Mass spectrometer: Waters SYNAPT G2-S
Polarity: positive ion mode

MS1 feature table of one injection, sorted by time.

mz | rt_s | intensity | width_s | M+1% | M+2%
124.964 | 410 | 3.1e2 | 37 | - | -
98.095 | 410 | 3.1e2 | 22 | - | -
269.234 | 410 | 2.5e2 | 16 | - | -
218.612 | 410 | 2.5e2 | 11 | - | -
256.964 | 412 | 4.5e2 | 39 | - | -
288.216 | 412 | 4.4e2 | 15 | - | -
1130.314 | 412 | 4.1e2 | 34 | - | -
269.303 | 412 | 3.8e2 | 31 | - | -
1058.296 | 412 | 3.6e2 | 19 | 75 | -
91.053 | 412 | 3.3e2 | 28 | - | -
1132.311 | 412 | 2.7e2 | 20 | - | -
921.276 | 412 | 2.6e2 | 22 | - | -
110.095 | 412 | 2.5e2 | 18 | - | -
400.341 | 412 | 2.3e2 | 24 | - | -
143.118 | 412 | 2.3e2 | 22 | - | -
853.167 | 412 | 2.1e2 | 19 | - | -
158.164 | 414 | 3.6e2 | 30 | - | -
327.380 | 414 | 3.3e2 | 13 | - | -
772.234 | 414 | 3.3e2 | 24 | - | -
150.112 | 414 | 2.9e2 | 14 | - | -
564.359 | 414 | 2.3e2 | 21 | - | -
133.085 | 414 | 2.2e2 | 145 | - | -
280.248 | 414 | 1.9e2 | 15 | - | -
239.147 | 417 | 3.5e2 | 15 | - | -
121.039 | 417 | 3.5e2 | 32 | - | -
199.190 | 417 | 3.3e2 | 84 | - | -
171.167 | 417 | 3.0e2 | 41 | - | -
320.294 | 417 | 2.8e2 | 54 | - | -
768.246 | 417 | 2.6e2 | 28 | - | -
130.158 | 417 | 2.6e2 | 26 | - | -
331.209 | 417 | 2.3e2 | 34 | - | -
218.582 | 417 | 2.0e2 | 15 | - | -
846.253 | 419 | 3.2e2 | 28 | 83 | -
1130.327 | 419 | 3.0e2 | 48 | - | -
218.499 | 419 | 2.7e2 | 13 | - | -
85.084 | 419 | 2.0e2 | 20 | - | -
285.335 | 421 | 4.2e2 | 28 | - | -
218.598 | 421 | 3.5e2 | 21 | - | -
218.532 | 421 | 2.6e2 | 20 | - | -
218.542 | 421 | 2.5e2 | 22 | - | -
259.281 | 421 | 2.2e2 | 20 | - | -
218.526 | 423 | 4.3e2 | 10 | - | -
910.246 | 423 | 3.6e2 | 19 | - | -
104.991 | 423 | 2.9e2 | 45 | - | -
218.421 | 423 | 2.8e2 | 19 | - | -
218.116 | 423 | 2.6e2 | 27 | - | -
162.111 | 423 | 2.6e2 | 15 | - | -
290.234 | 423 | 2.1e2 | 8 | - | -
218.342 | 425 | 4.2e2 | 8 | - | -
218.536 | 425 | 4.0e2 | 15 | - | -
109.062 | 432 | 4.1e2 | 8 | - | -
107.060 | 432 | 3.9e2 | 31 | - | -
113.081 | 432 | 2.9e2 | 15 | - | -
233.149 | 432 | 1.9e2 | 21 | - | -
177.126 | 434 | 1.4e2 | 8 | - | -
196.155 | 436 | 4.6e2 | 10 | - | -
123.066 | 436 | 2.4e2 | 21 | - | -
231.135 | 436 | 2.1e2 | 17 | - | -
220.117 | 438 | 2.7e2 | 17 | - | -
194.114 | 438 | 1.1e2 | 17 | - | -
138.085 | 440 | 4.2e2 | 26 | - | -
152.092 | 440 | 2.5e2 | 28 | - | -
226.119 | 440 | 1.8e2 | 22 | - | -
92.048 | 440 | 1.6e2 | 24 | - | -
119.059 | 443 | 4.6e2 | 29 | - | -
232.119 | 443 | 4.5e2 | 11 | - | -
68.048 | 443 | 4.5e2 | 17 | - | -
174.101 | 443 | 4.4e2 | 15 | - | -
123.054 | 443 | 3.9e2 | 17 | - | -
169.144 | 443 | 3.9e2 | 17 | - | -
238.127 | 443 | 3.7e2 | 11 | - | -
219.122 | 443 | 3.7e2 | 17 | - | -
173.081 | 443 | 3.7e2 | 19 | - | -
164.093 | 443 | 3.5e2 | 11 | - | -
110.082 | 443 | 3.3e2 | 13 | - | -
259.164 | 443 | 3.3e2 | 11 | - | -
136.075 | 443 | 3.0e2 | 20 | - | -
165.077 | 443 | 2.4e2 | 15 | - | -
122.059 | 443 | 2.2e2 | 18 | - | -
181.142 | 445 | 3.6e2 | 22 | - | -
167.114 | 445 | 2.7e2 | 22 | - | -
105.043 | 445 | 2.1e2 | 29 | - | -
67.028 | 449 | 1.3e2 | 26 | - | -
96.066 | 451 | 2.6e2 | 29 | - | -
84.055 | 451 | 1.7e2 | 11 | - | -
79.028 | 453 | 9.4e1 | 13 | - | -
170.126 | 456 | 2.3e2 | 13 | - | -
161.094 | 456 | 2.3e2 | 25 | - | -
196.119 | 456 | 2.2e2 | 9 | - | -
91.028 | 456 | 2.0e2 | 24 | - | -
189.108 | 456 | 1.6e2 | 18 | - | -
356.069 | 460 | 1.8e2 | 16 | - | -
221.151 | 461 | 3.8e2 | 10 | - | -
177.102 | 461 | 3.4e2 | 14 | - | -
341.017 | 465 | 2.6e2 | 15 | - | -
332.405 | 471 | 4.3e2 | 23 | - | -
432.278 | 475 | 4.2e2 | 24 | - | -
163.967 | 475 | 3.4e2 | 13 | - | -
612.180 | 477 | 3.6e2 | 35 | - | -
372.309 | 477 | 3.2e2 | 13 | - | -
213.204 | 480 | 4.4e2 | 19 | - | -
332.306 | 480 | 3.6e2 | 26 | - | -
550.493 | 480 | 2.7e2 | 9 | - | -
1056.293 | 480 | 2.3e2 | 28 | - | -
204.336 | 482 | 3.1e2 | 13 | - | -
204.298 | 484 | 2.3e2 | 17 | - | -
204.388 | 486 | 3.1e2 | 11 | - | -
402.407 | 490 | 4.1e2 | 30 | - | -
204.359 | 490 | 3.5e2 | 17 | - | -
262.982 | 490 | 2.2e2 | 15 | - | -
204.577 | 493 | 4.5e2 | 17 | - | -
282.098 | 493 | 3.6e2 | 13 | - | -
204.406 | 493 | 3.1e2 | 13 | - | -
129.078 | 493 | 2.9e2 | 13 | - | -
366.408 | 493 | 2.5e2 | 19 | - | -
204.595 | 495 | 3.0e2 | 17 | - | -
200.989 | 495 | 2.1e2 | 17 | - | -
204.500 | 497 | 3.5e2 | 21 | - | -
274.260 | 497 | 2.0e2 | 19 | - | -
124.086 | 501 | 4.2e2 | 43 | - | -
102.968 | 501 | 3.4e2 | 26 | - | -
563.497 | 501 | 2.0e2 | 11 | - | -
211.191 | 503 | 4.5e2 | 23 | - | -
843.678 | 503 | 4.5e2 | 20 | - | -
158.995 | 503 | 4.0e2 | 24 | - | -
262.980 | 503 | 3.0e2 | 13 | - | -
422.472 | 503 | 3.0e2 | 33 | - | -
807.725 | 503 | 2.4e2 | 17 | - | -
180.077 | 506 | 4.5e2 | 11 | - | -
82.997 | 506 | 4.4e2 | 45 | - | -
318.278 | 506 | 3.7e2 | 50 | - | -
169.133 | 506 | 3.1e2 | 18 | - | -
191.142 | 506 | 2.2e2 | 15 | - | -
217.104 | 508 | 4.5e2 | 51 | - | -
372.314 | 508 | 2.7e2 | 15 | - | -
349.182 | 510 | 4.5e2 | 80 | - | -
794.727 | 510 | 3.7e2 | 26 | - | -
290.232 | 510 | 3.4e2 | 34 | - | -
321.205 | 510 | 3.3e2 | 11 | - | -
290.159 | 510 | 3.3e2 | 24 | - | -
301.221 | 510 | 3.0e2 | 17 | - | -
768.251 | 510 | 2.5e2 | 18 | - | -
801.634 | 510 | 2.4e2 | 17 | - | -
216.170 | 510 | 2.3e2 | 13 | - | -
111.091 | 510 | 2.3e2 | 13 | - | -
237.204 | 512 | 4.6e2 | 16 | - | -
171.148 | 512 | 4.2e2 | 24 | - | -
371.228 | 512 | 3.8e2 | 21 | - | -
110.096 | 512 | 3.1e2 | 39 | - | -
85.075 | 512 | 2.7e2 | 34 | - | -
107.048 | 512 | 2.7e2 | 17 | - | -
229.153 | 512 | 2.5e2 | 17 | - | -
73.084 | 512 | 2.4e2 | 17 | - | -
1055.296 | 514 | 4.1e2 | 28 | - | -
127.072 | 514 | 3.7e2 | 20 | - | -
138.054 | 516 | 4.2e2 | 26 | - | -
516.243 | 516 | 4.2e2 | 24 | - | -
271.202 | 516 | 4.0e2 | 36 | - | -
166.085 | 516 | 3.8e2 | 60 | - | -
197.127 | 516 | 2.6e2 | 35 | - | -
837.237 | 519 | 3.5e2 | 36 | - | -
239.146 | 519 | 3.2e2 | 9 | - | -
338.341 | 519 | 2.8e2 | 30 | - | -
515.237 | 519 | 2.4e2 | 26 | - | -
91.053 | 519 | 2.3e2 | 22 | - | -
70.064 | 521 | 4.4e2 | 66 | - | -
1057.295 | 521 | 4.1e2 | 71 | - | -
429.086 | 521 | 3.9e2 | 21 | - | -
608.386 | 521 | 3.1e2 | 77 | - | -
413.266 | 521 | 2.8e2 | 28 | - | -
694.185 | 521 | 2.7e2 | 16 | - | -
799.622 | 523 | 2.9e2 | 19 | - | -
856.698 | 523 | 2.9e2 | 9 | - | -
219.187 | 523 | 2.5e2 | 13 | - | -
156.149 | 525 | 4.4e2 | 28 | - | -
828.657 | 525 | 3.9e2 | 71 | - | -
300.290 | 525 | 3.6e2 | 60 | - | -
551.632 | 525 | 3.1e2 | 22 | - | -
210.183 | 525 | 2.8e2 | 16 | - | -
142.085 | 525 | 2.7e2 | 19 | - | -
415.254 | 527 | 4.3e2 | 39 | - | -
813.693 | 527 | 4.2e2 | 22 | - | -
520.327 | 527 | 3.9e2 | 18 | - | -
839.653 | 527 | 3.7e2 | 47 | - | -
787.616 | 527 | 3.4e2 | 11 | - | -
871.701 | 527 | 3.4e2 | 20 | - | -
768.706 | 527 | 3.3e2 | 34 | - | -
563.502 | 527 | 3.2e2 | 58 | - | -
399.248 | 527 | 3.0e2 | 21 | - | -
103.955 | 527 | 2.7e2 | 15 | - | -
225.158 | 527 | 2.3e2 | 33 | - | -
789.632 | 530 | 4.5e2 | 47 | - | -
821.744 | 530 | 4.3e2 | 54 | - | -
132.101 | 530 | 4.3e2 | 47 | - | -
432.278 | 530 | 4.0e2 | 107 | - | -
239.149 | 530 | 3.8e2 | 43 | - | -
792.707 | 530 | 3.6e2 | 28 | - | -
793.710 | 530 | 3.5e2 | 19 | - | -
818.724 | 530 | 3.2e2 | 13 | - | -
93.044 | 530 | 2.9e2 | 43 | - | -
696.437 | 530 | 2.3e2 | 18 | - | -
897.729 | 532 | 4.4e2 | 53 | - | -
810.749 | 532 | 3.8e2 | 49 | - | -
801.629 | 532 | 3.8e2 | 15 | - | -
146.092 | 532 | 2.7e2 | 17 | - | -
344.315 | 532 | 2.3e2 | 24 | - | -
666.598 | 532 | 2.1e2 | 15 | - | -
871.716 | 534 | 4.0e2 | 28 | - | -
825.692 | 534 | 3.8e2 | 32 | - | -
211.143 | 534 | 3.7e2 | 60 | - | -
839.705 | 534 | 3.2e2 | 24 | - | -
540.330 | 534 | 3.0e2 | 26 | - | -
236.163 | 534 | 2.2e2 | 19 | - | -
984.278 | 536 | 4.1e2 | 30 | - | -
785.658 | 536 | 4.1e2 | 20 | - | -
782.721 | 536 | 3.9e2 | 62 | - | -
577.517 | 536 | 3.8e2 | 45 | - | -
91.053 | 536 | 2.9e2 | 24 | - | -
537.167 | 536 | 2.3e2 | 22 | - | -
752.234 | 538 | 4.3e2 | 47 | - | -
981.292 | 538 | 3.9e2 | 22 | - | -
804.651 | 538 | 3.7e2 | 20 | - | -
509.456 | 538 | 3.3e2 | 45 | - | -
327.381 | 538 | 3.1e2 | 18 | - | -
824.765 | 538 | 2.9e2 | 26 | - | -
459.244 | 540 | 4.4e2 | 17 | - | -
283.176 | 540 | 4.4e2 | 22 | - | -
982.264 | 540 | 3.5e2 | 13 | - | -
307.043 | 540 | 3.0e2 | 32 | - | -
538.493 | 540 | 2.7e2 | 30 | - | -
603.532 | 540 | 2.7e2 | 20 | - | -
740.465 | 540 | 2.2e2 | 20 | - | -
371.327 | 543 | 3.7e2 | 20 | - | -
210.122 | 543 | 2.9e2 | 24 | - | -
547.472 | 543 | 2.9e2 | 28 | - | -
829.683 | 543 | 2.9e2 | 19 | - | -
832.683 | 543 | 2.5e2 | 18 | - | -
788.624 | 543 | 2.4e2 | 30 | - | -
299.159 | 543 | 2.3e2 | 18 | - | -
440.210 | 543 | 2.3e2 | 13 | - | -
694.183 | 543 | 2.1e2 | 20 | - | -
430.388 | 545 | 4.2e2 | 49 | - | -
215.256 | 545 | 3.5e2 | 53 | - | -
621.320 | 545 | 3.2e2 | 37 | - | -
341.017 | 545 | 3.1e2 | 71 | - | -
648.381 | 545 | 2.8e2 | 13 | - | -
803.650 | 547 | 4.6e2 | 17 | - | -
870.708 | 547 | 4.0e2 | 17 | - | -
830.680 | 547 | 3.4e2 | 34 | - | -
768.247 | 547 | 2.6e2 | 22 | - | -
204.225 | 547 | 2.5e2 | 43 | - | -
252.158 | 549 | 4.5e2 | 13 | - | -
388.253 | 549 | 3.5e2 | 82 | - | -
345.281 | 549 | 2.8e2 | 17 | - | -
270.102 | 549 | 2.8e2 | 23 | - | -
113.106 | 549 | 2.5e2 | 39 | - | -
228.160 | 551 | 2.8e2 | 18 | - | -
177.111 | 551 | 2.8e2 | 58 | - | -
316.284 | 553 | 4.0e2 | 20 | - | -
362.304 | 553 | 3.9e2 | 30 | - | -
215.256 | 553 | 3.5e2 | 53 | - | -
320.293 | 553 | 3.3e2 | 15 | - | -
537.492 | 553 | 2.8e2 | 11 | - | -
89.059 | 557 | 3.1e2 | 20 | - | -
837.237 | 559 | 3.7e2 | 84 | - | -
154.122 | 559 | 3.4e2 | 32 | - | -
139.121 | 559 | 3.3e2 | 15 | - | -
400.340 | 559 | 2.1e2 | 13 | - | -
516.539 | 561 | 4.5e2 | 53 | - | -
210.123 | 561 | 3.9e2 | 21 | - | -
564.357 | 561 | 3.9e2 | 81 | - | -
100.112 | 561 | 3.2e2 | 53 | - | -
286.310 | 561 | 3.0e2 | 43 | - | -
142.085 | 561 | 2.7e2 | 18 | - | -
366.108 | 561 | 2.1e2 | 17 | - | -
848.768 | 561 | 2.0e2 | 19 | - | -
217.102 | 563 | 4.2e2 | 33 | - | -
817.669 | 563 | 4.1e2 | 22 | - | -
381.251 | 563 | 4.0e2 | 30 | - | -
364.321 | 563 | 3.9e2 | 50 | - | -
460.478 | 563 | 3.8e2 | 47 | - | -
318.279 | 563 | 3.5e2 | 66 | - | -
180.102 | 563 | 2.9e2 | 18 | - | -
156.961 | 563 | 2.5e2 | 32 | - | -
124.086 | 563 | 2.4e2 | 28 | - | -
331.210 | 563 | 1.8e2 | 24 | - | -
409.181 | 563 | 1.7e2 | 17 | - | -
296.294 | 565 | 4.5e2 | 18 | - | -
363.309 | 565 | 3.0e2 | 26 | - | -
335.340 | 565 | 2.9e2 | 52 | - | -
118.064 | 565 | 2.7e2 | 30 | - | -
536.164 | 566 | 4.6e2 | 149 | - | -
132.076 | 566 | 4.0e2 | 37 | - | -
344.278 | 566 | 3.7e2 | 17 | - | -
827.646 | 566 | 3.6e2 | 30 | - | -
138.054 | 566 | 3.5e2 | 35 | - | -
211.145 | 566 | 3.2e2 | 19 | - | -
111.091 | 566 | 2.9e2 | 41 | - | -
371.323 | 566 | 2.1e2 | 15 | - | -
319.283 | 566 | 2.1e2 | 20 | - | -
358.366 | 566 | 2.0e2 | 26 | - | -
146.092 | 570 | 4.2e2 | 35 | - | -
844.678 | 570 | 4.0e2 | 22 | - | -
850.783 | 570 | 2.9e2 | 18 | - | -
251.175 | 570 | 2.6e2 | 11 | - | -
515.237 | 570 | 2.5e2 | 17 | - | -
75.091 | 570 | 2.5e2 | 19 | - | -
692.406 | 570 | 2.3e2 | 17 | - | -
523.298 | 570 | 2.1e2 | 17 | - | -
763.216 | 572 | 3.9e2 | 43 | - | -
855.691 | 572 | 2.6e2 | 15 | - | -
288.216 | 572 | 2.3e2 | 41 | - | -
364.317 | 574 | 3.1e2 | 48 | - | -
648.378 | 574 | 2.9e2 | 17 | - | -
789.637 | 576 | 2.8e2 | 13 | - | -
162.335 | 578 | 2.1e2 | 15 | - | -
162.395 | 583 | 4.3e2 | 11 | - | -
184.094 | 585 | 3.8e2 | 13 | - | -
162.322 | 587 | 4.3e2 | 18 | - | -
240.088 | 587 | 3.4e2 | 15 | - | -
341.018 | 589 | 2.7e2 | 39 | - | -
356.071 | 594 | 3.0e2 | 26 | - | -
368.424 | 594 | 2.2e2 | 26 | - | -
211.143 | 594 | 2.1e2 | 22 | - | -
696.437 | 594 | 2.0e2 | 17 | - | -
180.101 | 594 | 2.0e2 | 20 | - | -
516.542 | 596 | 3.8e2 | 17 | - | -
210.122 | 596 | 2.7e2 | 11 | - | -
229.155 | 596 | 2.2e2 | 21 | - | -
89.106 | 598 | 4.3e2 | 24 | - | -
158.164 | 598 | 4.0e2 | 10 | - | -
181.107 | 598 | 4.0e2 | 22 | - | -
171.148 | 598 | 3.7e2 | 63 | - | -
829.661 | 598 | 2.1e2 | 11 | - | -
146.092 | 600 | 4.0e2 | 33 | - | -
218.139 | 600 | 2.8e2 | 15 | - | -
179.116 | 602 | 2.4e2 | 33 | - | -
228.227 | 604 | 3.8e2 | 18 | - | -
393.211 | 604 | 3.3e2 | 22 | - | -
113.114 | 604 | 2.7e2 | 37 | - | -
271.128 | 604 | 2.7e2 | 13 | - | -
984.274 | 604 | 2.5e2 | 35 | - | -
523.472 | 604 | 2.3e2 | 9 | - | -
476.305 | 607 | 4.5e2 | 56 | - | -
288.253 | 607 | 3.8e2 | 22 | - | -
332.354 | 607 | 3.5e2 | 35 | - | -
429.088 | 607 | 3.4e2 | 26 | - | -
127.071 | 607 | 3.4e2 | 28 | - | -
132.076 | 607 | 3.0e2 | 45 | - | -
132.101 | 607 | 2.8e2 | 29 | - | -
678.477 | 607 | 2.8e2 | 18 | - | -
173.127 | 609 | 4.6e2 | 13 | - | -
197.128 | 609 | 4.5e2 | 31 | - | -
307.043 | 609 | 4.1e2 | 33 | - | -
402.409 | 609 | 3.8e2 | 18 | - | -
285.334 | 609 | 3.6e2 | 90 | - | -
320.293 | 609 | 3.5e2 | 77 | - | -
437.233 | 609 | 2.7e2 | 17 | - | -
234.149 | 609 | 2.6e2 | 21 | - | -
327.018 | 609 | 2.5e2 | 17 | - | -
346.223 | 611 | 3.3e2 | 24 | - | -
335.340 | 611 | 3.3e2 | 39 | - | -
399.252 | 611 | 3.0e2 | 22 | - | -
211.144 | 611 | 2.2e2 | 30 | - | -
145.097 | 615 | 4.5e2 | 46 | - | -
170.127 | 615 | 2.6e2 | 31 | - | -
289.215 | 615 | 2.2e2 | 11 | - | -
327.379 | 615 | 2.0e2 | 18 | - | -
362.304 | 618 | 4.3e2 | 28 | - | -
309.006 | 618 | 3.9e2 | 22 | - | -
808.738 | 618 | 3.2e2 | 28 | - | -
288.248 | 618 | 3.2e2 | 16 | - | -
537.165 | 618 | 2.4e2 | 39 | - | -
201.123 | 618 | 2.1e2 | 43 | - | -
228.228 | 620 | 3.1e2 | 15 | - | -
269.302 | 622 | 3.8e2 | 77 | - | -
983.276 | 622 | 3.5e2 | 44 | - | -
250.127 | 622 | 3.4e2 | 20 | - | -
316.248 | 622 | 3.3e2 | 16 | - | -
604.353 | 622 | 3.0e2 | 52 | - | -
173.130 | 624 | 4.5e2 | 26 | - | -
393.209 | 624 | 4.1e2 | 11 | - | -
218.138 | 624 | 3.4e2 | 34 | - | -
181.108 | 624 | 3.0e2 | 43 | - | -
710.215 | 626 | 3.6e2 | 13 | - | -
149.023 | 626 | 3.3e2 | 35 | - | -
270.315 | 626 | 2.3e2 | 19 | - | -
613.189 | 626 | 1.6e2 | 13 | - | -
324.253 | 628 | 3.9e2 | 15 | - | -
608.383 | 628 | 3.5e2 | 79 | - | -
225.159 | 628 | 2.4e2 | 15 | - | -
440.210 | 628 | 2.4e2 | 17 | - | -
515.232 | 633 | 3.9e2 | 60 | - | -
251.175 | 633 | 2.9e2 | 20 | - | -
241.129 | 635 | 4.3e2 | 15 | - | -
236.164 | 635 | 4.0e2 | 61 | - | -
70.064 | 635 | 4.0e2 | 33 | - | -
202.215 | 635 | 3.6e2 | 48 | - | -
228.090 | 635 | 3.1e2 | 17 | - | -
288.252 | 637 | 4.4e2 | 71 | - | -
